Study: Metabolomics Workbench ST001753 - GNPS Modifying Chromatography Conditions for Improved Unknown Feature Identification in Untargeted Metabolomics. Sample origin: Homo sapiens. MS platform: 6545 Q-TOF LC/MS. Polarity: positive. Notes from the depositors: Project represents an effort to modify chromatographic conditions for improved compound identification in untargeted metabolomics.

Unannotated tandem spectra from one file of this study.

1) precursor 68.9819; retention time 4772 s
MZ           abundance
41.039       0.913
42.033       1.000

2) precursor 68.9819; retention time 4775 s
MZ           abundance
41.039       0.284
42.034       1.000

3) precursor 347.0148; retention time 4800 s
MZ           abundance
99.986       0.064
112.098      0.091
113.107      1.000
141.013      0.075
169.041      0.126
170.008      0.059
171.055      0.043
187.049      0.143
195.019      0.100
197.035      0.399
197.074      0.090
199.013      0.134
212.022      0.085
215.051      0.222
216.046      0.092
257.022      0.053
259.035      0.266
285.016      0.041
293.147      0.115
303.023      0.268
330.282      0.128

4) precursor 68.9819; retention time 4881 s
MZ           abundance
42.035       1.000
42.062       0.043

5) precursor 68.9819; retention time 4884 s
MZ           abundance
41.038       0.090
42.034       1.000

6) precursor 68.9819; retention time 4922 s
MZ           abundance
41.039       0.660
42.035       1.000

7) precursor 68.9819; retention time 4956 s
MZ           abundance
42.034       1.000

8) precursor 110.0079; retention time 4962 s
MZ           abundance
56.049       0.042
65.971       0.100
66.018       0.079
68.982       1.000
81.968       0.098
82.012       0.158
83.060       0.074
93.045       0.073

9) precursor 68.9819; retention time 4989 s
MZ           abundance
41.039       0.488
42.034       1.000
42.062       0.051

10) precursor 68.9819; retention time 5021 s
MZ           abundance
42.033       1.000

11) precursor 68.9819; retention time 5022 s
MZ           abundance
42.035       1.000

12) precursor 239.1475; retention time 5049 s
MZ           abundance
45.034       1.000
89.060       0.312
107.060      0.191
160.090      0.114

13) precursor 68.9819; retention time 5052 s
MZ           abundance
41.039       0.182
42.034       1.000

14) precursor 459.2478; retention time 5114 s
MZ           abundance
45.045       1.000
78.045       0.046
119.083      0.194
336.197      0.099
347.173      0.073
399.880      0.094
400.880      0.046
459.245      0.059

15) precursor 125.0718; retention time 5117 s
MZ           abundance
42.034       1.000
68.982       0.099
69.047       0.265
77.038       0.210
84.044       0.960
84.062       0.302
107.057      0.100

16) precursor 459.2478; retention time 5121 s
MZ           abundance
45.045       1.000
87.044       0.069
119.085      0.139
121.101      0.085
133.068      0.089
282.145      0.052
325.974      0.101
372.955      0.053
415.204      0.070

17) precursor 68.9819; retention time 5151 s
MZ           abundance
42.035       1.000

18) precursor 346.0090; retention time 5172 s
MZ           abundance
45.046       0.137
74.058       0.062
112.101      0.373
113.107      0.190
138.994      0.154
155.025      0.093
157.014      0.163
168.035      0.289
169.044      0.174
170.063      0.071
184.050      0.222
186.008      0.245
186.044      0.228
187.046      0.073
196.988      0.077
197.036      0.213
199.016      0.422
200.974      0.055
212.024      0.597
215.041      0.107
243.007      0.254
258.031      1.000
259.029      0.150
284.289      0.109
285.011      0.095
302.895      0.178
303.029      0.203
310.306      0.057

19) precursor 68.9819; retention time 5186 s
MZ           abundance
42.034       1.000
42.157       0.119

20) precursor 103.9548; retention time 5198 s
MZ           abundance
62.931       1.000

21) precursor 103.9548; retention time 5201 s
MZ           abundance
45.034       1.000
59.074       0.396
60.081       0.787
60.143       0.049

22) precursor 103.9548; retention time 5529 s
MZ           abundance
43.984       1.000
60.082       0.353
89.040       0.477

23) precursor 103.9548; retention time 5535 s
MZ           abundance
45.033       0.425
58.065       0.376
60.081       1.000

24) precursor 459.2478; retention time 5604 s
MZ           abundance
45.045       1.000
57.070       0.106
70.073       0.112
101.060      0.088
119.084      0.171
123.081      0.040
147.115      0.067
169.084      0.051
273.046      0.060
361.016      0.084
368.851      0.093

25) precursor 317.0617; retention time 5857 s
MZ           abundance
57.071       0.155
73.085       0.059
89.077       0.060
116.068      0.047
125.077      0.084
167.082      0.046
169.053      0.217
182.044      0.200
184.050      0.063
197.090      0.077
210.187      0.123
210.879      0.048
213.045      0.243
227.059      0.120
227.197      0.076
241.067      0.043
243.054      0.257
255.051      0.087
257.044      0.070
257.075      0.211
259.076      0.047
271.051      1.000
299.046      0.277

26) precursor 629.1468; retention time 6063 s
MZ           abundance
291.044      0.045
315.079      0.279
337.061      1.000
338.038      0.086
338.061      0.085
415.247      0.064
629.148      0.115

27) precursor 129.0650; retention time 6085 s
MZ           abundance
42.035       0.228
44.050       0.153
56.050       0.721
69.044       0.146
72.044       0.522
73.077       0.151
83.061       0.488
84.069       0.654
111.090      0.104
129.064      1.000

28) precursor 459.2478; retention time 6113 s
MZ           abundance
45.045       1.000
119.085      0.252
136.083      0.104
177.110      0.063
235.095      0.070

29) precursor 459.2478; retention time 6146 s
MZ           abundance
45.045       1.000
46.048       0.092
55.018       0.098
85.065       0.073
99.005       0.107
99.043       0.060
119.087      0.062
163.074      0.098
201.085      0.104
253.825      0.046
390.991      0.052
413.037      0.074

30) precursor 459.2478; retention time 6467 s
MZ           abundance
45.046       1.000
84.018       0.066
119.087      0.215
133.086      0.049
135.080      0.042
147.061      0.095
205.118      0.065
235.130      0.124
353.192      0.072
397.309      0.047
442.808      0.042

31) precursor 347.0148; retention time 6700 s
MZ           abundance
45.044       0.292
112.097      0.358
113.108      0.936
114.110      0.237
127.109      0.228
141.098      0.106
150.127      0.303
153.010      0.234
155.024      0.241
169.043      0.483
171.057      0.155
173.132      0.234
186.001      0.192
187.053      1.000
199.011      0.091
213.028      0.254
215.047      0.379
215.061      0.272
240.021      0.106
241.030      0.460
259.038      0.406
272.792      0.080
285.014      0.426
298.314      0.182
301.004      0.240
303.030      0.746
311.176      0.090
316.989      0.201

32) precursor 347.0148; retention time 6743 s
MZ           abundance
112.096      0.086
113.108      0.440
133.105      0.109
135.079      0.136
143.000      0.117
169.003      0.052
169.042      0.160
171.055      0.061
187.051      1.000
189.163      0.122
195.019      0.050
197.039      0.050
199.014      0.079
213.035      0.127
215.047      0.205
231.006      0.060
241.015      0.067
243.002      0.059
259.036      0.313
285.011      0.188
303.023      0.837
347.015      0.207

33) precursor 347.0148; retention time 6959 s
MZ           abundance
45.045       0.286
97.064       0.183
97.969       0.167
113.105      1.000
129.994      0.092
141.093      0.092
153.012      0.201
155.027      0.210
187.043      0.196
197.035      0.875
200.017      0.060
201.018      0.139
215.047      0.760
242.959      0.160
243.003      0.303
247.179      0.130
257.013      0.074
259.033      0.178
285.013      0.225
299.312      0.105
303.026      0.396
330.005      0.135

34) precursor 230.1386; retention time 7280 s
MZ           abundance
42.035       0.395
62.057       0.023
112.899      0.183
124.087      0.215
125.089      0.149
131.119      0.145
172.074      0.062
189.111      0.094
212.237      0.129
230.139      1.000

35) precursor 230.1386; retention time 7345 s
MZ           abundance
43.054       0.076
57.071       0.180
62.058       0.101
84.959       0.084
124.086      0.162
148.085      0.106
198.189      0.077
199.009      0.104
230.138      1.000

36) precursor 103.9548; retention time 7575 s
MZ           abundance
45.033       1.000
61.009       0.121

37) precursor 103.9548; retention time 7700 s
MZ           abundance
45.034       0.078
58.066       1.000
58.092       0.041
60.081       0.162

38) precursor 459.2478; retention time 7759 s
MZ           abundance
45.045       1.000
87.044       0.240
97.059       0.089
119.084      0.163
121.025      0.102
135.077      0.057
305.985      0.082
459.246      0.223

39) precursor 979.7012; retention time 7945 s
MZ           abundance
101.070      0.267
130.050      0.290
147.076      1.000
149.082      0.285
249.127      0.256
416.211      0.337
417.213      0.338
951.986      0.370
959.810      0.402
961.820      0.386
970.364      0.296
970.484      0.408
971.494      0.403
976.041      0.323
976.148      0.532
977.596      0.567
977.697      0.280
977.928      0.385

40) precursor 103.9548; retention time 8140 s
MZ           abundance
45.032       0.427
58.064       0.457
77.015       1.000

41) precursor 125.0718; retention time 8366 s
MZ           abundance
42.034       1.000
43.018       0.088
84.043       0.733
91.056       0.147
125.069      0.092

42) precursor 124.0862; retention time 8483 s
MZ           abundance
42.035       1.000
43.018       0.103
79.054       0.106
80.050       0.093
83.061       0.773
96.082       0.117
124.085      0.781

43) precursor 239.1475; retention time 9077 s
MZ           abundance
45.034       1.000
89.059       0.304
113.058      0.131

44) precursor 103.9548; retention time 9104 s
MZ           abundance
44.048       0.054
45.058       0.156
60.081       1.000
77.040       0.112

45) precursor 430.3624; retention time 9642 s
MZ           abundance
45.045       1.000
46.041       0.163
137.124      0.305

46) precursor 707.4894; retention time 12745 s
MZ           abundance
40.961       0.107
45.045       1.000
59.061       0.110
137.093      0.069
273.100      0.050
512.363      0.079
707.490      0.167

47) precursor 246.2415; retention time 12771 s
MZ           abundance
43.055       0.188
57.069       0.196
71.083       0.102
85.027       0.107
88.075       0.154
106.085      0.050
115.052      0.162
124.087      0.101
148.085      0.119
151.039      0.114
226.024      0.077
228.188      0.100
246.239      1.000

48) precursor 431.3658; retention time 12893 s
MZ           abundance
45.035       0.143
45.045       1.000
46.043       0.109
89.057       0.068
119.087      0.349
191.174      0.102
195.120      0.070
233.184      0.081
281.137      0.134
334.274      0.047

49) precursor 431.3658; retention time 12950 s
MZ           abundance
45.045       1.000
59.061       0.040
89.060       0.182
119.085      0.234
125.049      0.088
133.085      0.128
135.079      0.220
219.166      0.049

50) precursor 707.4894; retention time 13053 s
MZ           abundance
45.045       1.000
211.097      0.109
266.244      0.052
707.494      0.223

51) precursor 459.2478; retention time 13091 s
MZ           abundance
45.045       1.000
59.059       0.066
111.042      0.044
119.084      0.195
135.079      0.089
147.064      0.103
459.248      0.052
